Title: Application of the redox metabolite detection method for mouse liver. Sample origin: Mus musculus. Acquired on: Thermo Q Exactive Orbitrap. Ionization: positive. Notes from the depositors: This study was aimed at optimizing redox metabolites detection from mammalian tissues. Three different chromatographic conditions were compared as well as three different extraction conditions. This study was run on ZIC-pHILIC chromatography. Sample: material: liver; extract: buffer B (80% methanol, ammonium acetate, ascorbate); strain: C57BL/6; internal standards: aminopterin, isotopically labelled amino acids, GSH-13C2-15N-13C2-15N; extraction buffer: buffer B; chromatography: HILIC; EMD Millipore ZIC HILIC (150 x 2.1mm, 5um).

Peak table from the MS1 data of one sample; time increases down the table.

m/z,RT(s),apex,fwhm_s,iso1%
502.813,1195,4.9e4,11,-
165.113,1195,1.9e4,9,-
568.784,1197,4.0e4,11,-
330.876,1197,2.4e4,12,-
462.820,1199,6.8e4,11,-
562.768,1199,3.7e4,6,-
430.823,1199,3.5e4,12,-
98.984,1199,3.4e4,21,-
302.902,1199,2.6e4,12,-
440.838,1199,2.5e4,12,-
258.888,1199,2.3e4,11,-
356.856,1200,1.1e5,14,-
396.848,1200,9.4e4,14,-
324.859,1200,5.2e4,12,-
390.831,1200,4.0e4,15,-
418.856,1200,2.9e4,11,-
518.787,1200,2.7e4,8,-
218.896,1202,8.4e4,17,-
412.822,1202,6.9e4,11,-
224.912,1202,4.6e4,12,-
334.874,1202,4.1e4,15,-
478.794,1202,4.0e4,11,-
268.902,1202,3.2e4,12,-
139.087,1202,2.7e4,48,-
300.895,1202,2.4e4,26,-
434.830,1202,2.3e4,8,-
175.132,1202,2.0e4,12,-
172.141,1202,1.9e4,11,-
184.920,1203,1.7e5,15,-
372.830,1203,1.0e5,11,-
284.867,1203,5.2e4,12,-
222.917,1203,3.2e4,17,-
584.758,1203,2.8e4,9,-
308.856,1203,2.7e4,11,-
252.890,1203,2.7e4,9,-
174.001,1203,2.1e4,48,-
456.812,1203,2.1e4,8,-
550.217,1203,2.0e4,18,-
494.768,1205,4.6e4,9,-
406.804,1205,3.3e4,15,-
350.848,1205,3.2e4,17,-
240.886,1205,2.5e4,6,-
534.760,1205,2.5e4,8,-
306.858,1206,1.7e5,14,-
428.796,1206,5.8e4,12,-
340.833,1206,5.1e4,14,-
268.864,1206,4.3e4,12,-
510.742,1206,4.2e4,11,-
196.938,1206,4.0e4,18,-
202.892,1206,3.4e4,23,-
312.900,1206,3.0e4,18,-
446.797,1206,2.6e4,9,-
450.804,1206,2.3e4,14,-
164.136,1206,2.3e4,50,-
284.876,1206,2.2e4,8,-
300.841,1208,4.5e4,15,-
202.918,1208,2.4e4,20,-
355.105,1208,2.1e4,14,-
87.044,1208,2.1e4,18,-
200.894,1209,1.9e5,21,-
366.822,1209,3.8e4,18,-
324.830,1209,3.4e4,18,-
422.779,1209,3.1e4,14,-
111.117,1209,2.1e4,21,-
244.191,1209,2.1e4,27,-
120.102,1209,1.9e4,38,-
158.165,1209,1.9e4,38,-
230.140,1209,1.8e4,14,-
388.804,1211,7.3e4,15,-
444.770,1211,5.1e4,15,-
526.716,1211,4.0e4,21,-
466.778,1211,3.3e4,24,-
167.154,1211,2.1e4,32,-
520.701,1211,2.1e4,8,-
322.832,1212,1.6e5,20,-
210.197,1212,2.6e4,269,-
406.776,1212,2.4e4,20,-
316.868,1212,2.1e4,27,-
462.769,1212,1.9e4,30,-
173.165,1212,1.9e4,35,-
210.113,1212,1.9e4,17,-
404.778,1214,8.6e4,23,-
382.796,1214,6.4e4,47,-
344.840,1214,2.4e4,15,-
174.113,1214,2.3e4,53,-
354.825,1214,2.2e4,11,-
566.734,1214,2.0e4,9,-
165.113,1214,1.9e4,18,-
234.923,1215,3.5e4,18,-
151.075,1215,2.0e4,35,-
476.198,1215,1.9e4,14,-
338.806,1217,1.6e5,48,-
504.733,1217,2.6e4,14,-
444.796,1217,2.2e4,44,-
528.778,1217,1.9e4,23,-
544.753,1218,4.0e4,41,-
542.690,1220,4.4e4,45,-
744.664,1220,2.4e4,26,-
340.804,1221,4.6e4,48,-
544.689,1221,2.3e4,20,-
183.138,1221,2.2e4,18,-
114.055,1221,2.0e4,29,-
420.752,1223,9.5e4,45,-
558.664,1223,5.3e4,36,-
360.814,1223,4.2e4,41,-
422.750,1223,3.5e4,45,-
582.708,1223,3.3e4,26,-
234.134,1223,2.1e4,29,-
294.857,1224,2.1e4,35,-
274.858,1224,2.1e4,47,-
100.039,1224,2.0e4,29,-
113.071,1224,1.9e4,23,-
300.811,1226,1.2e5,44,-
482.752,1226,3.7e4,44,-
278.829,1226,3.4e4,35,-
177.879,1226,3.1e4,41,-
758.572,1226,3.0e4,26,-
720.620,1226,2.6e4,33,-
576.664,1226,2.2e4,33,-
88.112,1226,2.0e4,9,-
660.611,1226,1.9e4,26,-
172.919,1227,6.6e4,48,-
218.866,1227,5.8e4,47,-
98.984,1227,4.1e4,24,-
660.682,1227,3.6e4,32,-
614.656,1227,2.4e4,21,-
84.044,1227,2.0e4,33,-
560.726,1229,5.4e4,35,-
372.752,1229,5.0e4,30,-
476.719,1229,4.9e4,42,-
622.726,1229,4.3e4,35,-
520.709,1229,4.0e4,23,-
454.727,1229,3.6e4,42,-
514.700,1229,3.4e4,26,-
176.872,1229,3.2e4,32,-
400.768,1229,3.2e4,36,-
562.724,1229,2.8e4,32,-
682.663,1229,2.4e4,36,-
193.159,1229,2.0e4,33,-
153.102,1229,1.8e4,24,-
436.726,1230,9.9e4,32,-
478.743,1230,2.6e4,36,-
760.637,1230,2.4e4,20,-
254.175,1230,2.1e4,11,-
640.698,1230,1.9e4,21,-
316.785,1232,1.1e5,32,-
398.770,1232,9.0e4,36,-
96.928,1232,7.5e4,42,-
139.018,1232,5.5e4,15,-
536.681,1232,4.2e4,29,38
698.637,1232,3.8e4,20,-
416.742,1232,3.4e4,30,-
378.786,1232,3.4e4,29,-
636.637,1232,2.9e4,27,-
500.724,1232,2.5e4,30,-
528.695,1232,2.2e4,18,-
179.128,1232,2.2e4,44,-
232.842,1233,1.4e5,33,-
376.788,1233,7.8e4,30,-
180.872,1233,4.9e4,35,-
576.700,1233,3.7e4,27,-
638.700,1233,3.5e4,26,-
560.662,1233,3.1e4,26,-
178.880,1233,2.2e4,29,-
552.650,1233,2.0e4,21,-
700.636,1233,1.9e4,12,-
127.050,1233,1.9e4,41,-
276.831,1235,1.0e5,33,-
476.744,1235,5.3e4,23,-
418.756,1235,2.3e4,21,-
644.708,1235,2.2e4,21,-
288.007,1235,2.0e4,29,-
800.592,1235,2.0e4,18,-
370.754,1236,1.0e5,27,-
356.778,1236,7.0e4,39,-
414.744,1236,6.9e4,29,-
498.726,1236,6.0e4,32,-
332.789,1236,5.1e4,36,-
574.638,1236,4.8e4,20,-
234.840,1236,4.8e4,32,-
452.699,1236,4.4e4,26,-
494.690,1236,3.3e4,21,-
782.619,1236,3.3e4,29,-
376.803,1236,3.2e4,38,-
338.832,1236,2.6e4,29,-
454.697,1236,2.5e4,23,-
163.112,1236,2.0e4,9,-
784.618,1236,1.9e4,17,-
798.593,1236,1.9e4,30,-
354.780,1238,1.8e5,39,-
138.920,1238,4.4e4,38,-
492.692,1238,4.1e4,30,-
598.682,1238,3.9e4,32,42
578.697,1238,2.2e4,12,-
836.550,1238,1.9e4,20,-
243.981,1239,1.3e5,44,-
736.594,1239,2.4e4,30,-
245.978,1239,2.2e4,23,-
198.923,1241,6.5e4,42,-
478.715,1241,3.0e4,20,-
